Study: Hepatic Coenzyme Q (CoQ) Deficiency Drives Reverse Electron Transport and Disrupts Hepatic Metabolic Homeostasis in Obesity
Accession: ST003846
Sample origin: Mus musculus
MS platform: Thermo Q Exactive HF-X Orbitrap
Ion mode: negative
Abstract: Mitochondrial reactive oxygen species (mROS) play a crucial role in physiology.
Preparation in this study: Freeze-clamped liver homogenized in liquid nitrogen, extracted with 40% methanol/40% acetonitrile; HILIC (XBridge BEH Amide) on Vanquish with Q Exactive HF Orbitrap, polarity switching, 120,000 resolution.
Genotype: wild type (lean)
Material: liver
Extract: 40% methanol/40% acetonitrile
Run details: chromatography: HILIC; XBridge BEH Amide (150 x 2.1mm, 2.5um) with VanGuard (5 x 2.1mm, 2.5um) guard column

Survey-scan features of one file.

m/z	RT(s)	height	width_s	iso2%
310.935	194	2.2e4	27	-
368.977	194	2.1e4	27	-
201.855	194	1.8e4	30	-
256.996	196	1.2e5	34	-
246.981	196	9.0e4	29	-
263.013	196	4.1e4	29	-
286.974	196	4.1e4	27	-
345.016	196	3.3e4	29	-
96.976	196	3.0e4	30	-
331.192	196	2.5e4	9	-
269.890	197	1.2e5	25	86
162.042	197	9.7e4	8	-
253.093	197	7.8e4	8	-
338.999	197	7.2e4	29	-
193.072	197	3.9e4	8	-
404.971	197	3.4e4	29	-
463.013	198	3.3e4	33	-
362.960	198	3.1e4	28	-
182.922	198	3.0e4	15	-
349.077	198	2.7e4	6	-
381.010	200	8.5e4	32	-
333.208	200	3.9e4	8	-
181.917	200	3.8e4	14	-
141.048	200	3.7e4	14	-
240.965	200	3.5e4	32	-
134.895	200	3.1e4	14	-
140.925	200	2.9e4	14	-
132.897	200	2.6e4	14	-
134.780	200	2.3e4	15	-
132.784	200	2.2e4	12	-
140.987	201	3.6e4	11	-
132.841	201	2.2e4	11	-
183.016	201	1.9e4	5	-
175.025	201	1.8e4	7	-
130.051	202	2.3e4	7	-
98.907	202	1.9e4	20	-
89.039	205	6.9e4	4	-
89.009	205	6.2e4	6	-
428.112	205	4.9e4	9	35
188.093	205	2.3e4	8	-
190.918	206	1.3e5	12	-
299.900	206	4.9e4	13	-
268.996	206	4.2e4	16	-
88.994	206	4.1e4	4	-
89.071	206	2.2e4	11	-
493.023	206	2.0e4	15	-
286.819	206	1.9e4	6	-
148.980	206	1.9e4	15	-
329.017	208	1.1e5	13	-
171.947	208	7.7e4	15	-
210.968	208	7.3e4	15	-
242.976	208	6.5e4	9	-
301.898	208	4.1e4	15	-
221.012	209	2.0e5	9	-
177.957	209	1.7e5	11	-
240.978	209	1.5e5	9	-
87.009	209	1.4e5	9	-
277.024	209	1.4e5	9	-
243.968	209	1.2e5	8	-
329.911	209	1.0e5	9	-
279.851	209	9.6e4	12	-
307.035	209	8.5e4	7	-
331.909	209	8.3e4	9	-
186.046	209	7.3e4	7	-
389.038	209	7.3e4	8	-
359.027	209	6.9e4	11	-
146.983	209	6.8e4	16	-
209.929	209	6.7e4	11	-
283.041	209	6.2e4	9	-
335.034	209	5.5e4	11	-
179.056	209	4.9e4	7	-
395.055	209	4.6e4	7	-
411.020	209	4.4e4	13	-
471.041	209	4.1e4	7	-
419.049	209	3.6e4	7	-
174.002	209	3.5e4	13	-
99.926	209	3.4e4	8	-
212.966	209	3.4e4	13	-
501.052	209	3.3e4	7	-
425.066	209	2.9e4	5	-
235.014	209	2.7e4	8	-
221.005	209	2.5e4	9	-
417.037	209	2.1e4	11	-
185.013	209	1.9e4	11	-
313.052	211	1.1e5	7	-
241.031	211	8.8e4	9	-
179.956	211	8.3e4	11	-
441.031	211	4.4e4	9	-
215.054	211	3.7e4	8	-
211.928	211	3.3e4	9	-
205.003	211	2.3e4	15	-
553.044	211	2.2e4	7	-
447.047	211	1.9e4	9	-
281.849	211	1.9e4	11	-
115.021	211	1.9e4	8	-
419.016	211	1.8e4	7	-
248.925	212	1.8e5	6	57
186.993	212	4.9e4	12	-
89.040	212	3.9e4	9	-
365.045	212	3.6e4	9	-
307.003	212	3.2e4	11	-
245.002	212	2.7e4	8	-
252.920	212	2.6e4	6	-
523.034	212	2.6e4	9	-
263.040	212	2.5e4	9	-
89.013	212	2.3e4	11	-
88.817	212	2.3e4	9	-
152.023	212	2.3e4	6	-
389.006	212	2.0e4	11	-
302.980	212	1.9e4	5	-
129.017	213	1.3e5	16	-
89.055	213	6.2e4	6	-
253.031	213	6.1e4	13	-
193.010	213	3.5e4	13	-
276.992	213	2.7e4	15	-
89.040	214	1.1e5	10	-
211.020	214	6.8e4	15	-
350.999	214	3.8e4	16	-
275.013	214	2.6e4	17	-
103.957	217	1.6e5	40	-
180.924	217	1.3e5	42	-
178.945	217	1.3e5	41	-
156.991	217	1.1e5	65	-
305.023	217	8.4e4	82	-
158.909	217	8.0e4	11	-
173.009	217	6.2e4	26	-
127.001	217	5.9e4	41	-
253.093	217	4.4e4	7	-
404.971	217	3.7e4	34	-
236.953	217	3.7e4	78	-
98.907	217	3.6e4	24	-
195.906	217	3.6e4	83	-
236.971	217	3.5e4	46	-
141.108	217	3.1e4	7	-
387.026	217	3.0e4	43	-
84.009	217	2.8e4	22	-
486.974	217	2.6e4	35	-
164.929	217	2.3e4	25	-
184.919	217	2.0e4	46	-
180.814	217	1.9e4	27	-
224.024	217	1.8e4	41	-
182.955	218	1.1e5	43	-
256.996	218	1.0e5	44	-
199.038	218	7.7e4	8	-
263.013	218	5.1e4	41	-
322.968	218	4.8e4	47	-
188.093	218	3.0e4	10	-
140.956	218	2.1e4	30	-
118.970	218	1.8e4	41	-
88.041	220	4.1e4	8	-
201.035	220	2.7e4	6	-
245.064	220	2.4e4	7	-
130.051	221	1.7e5	7	-
242.078	221	9.4e4	8	-
338.999	221	6.9e4	41	-
328.985	221	5.3e4	45	-
421.002	221	3.5e4	39	-
362.960	223	2.6e4	47	-
183.016	224	1.3e5	9	-
185.043	225	4.2e4	9	-
285.086	225	3.7e4	8	-
302.055	227	7.9e4	7	-
258.987	227	1.8e4	41	-
225.065	227	1.8e4	8	-
114.920	228	7.0e4	39	-
180.943	228	4.3e4	21	-
182.922	228	4.0e4	17	-
174.955	228	3.1e4	18	-
154.948	230	1.4e5	28	-
76.970	230	1.3e5	35	-
173.958	230	5.9e4	49	-
140.986	230	4.7e4	22	-
232.979	230	4.4e4	49	-
116.918	230	3.5e4	39	-
134.837	230	2.9e4	21	-
410.988	230	2.4e4	41	-
114.934	230	2.3e4	89	-
368.977	230	2.2e4	45	-
180.813	230	1.9e4	26	-
158.911	231	1.6e5	24	-
233.078	231	2.1e4	8	-
204.064	233	3.6e4	10	-
246.075	234	1.9e5	10	-
147.045	234	4.3e4	10	-
322.061	234	2.4e4	10	-
251.839	234	2.3e4	39	-
335.135	234	2.3e4	6	-
328.078	234	1.9e4	7	-
199.038	235	1.8e5	9	-
160.908	235	5.7e4	39	-
149.046	237	2.5e4	11	-
153.031	237	2.4e4	8	-
140.988	237	2.3e4	12	-
195.045	238	2.2e4	9	-
282.085	240	4.2e4	9	-
155.010	240	3.9e4	9	-
246.981	241	1.2e5	48	-
143.021	241	8.8e4	46	-
116.973	241	6.3e4	41	-
180.943	241	4.2e4	9	-
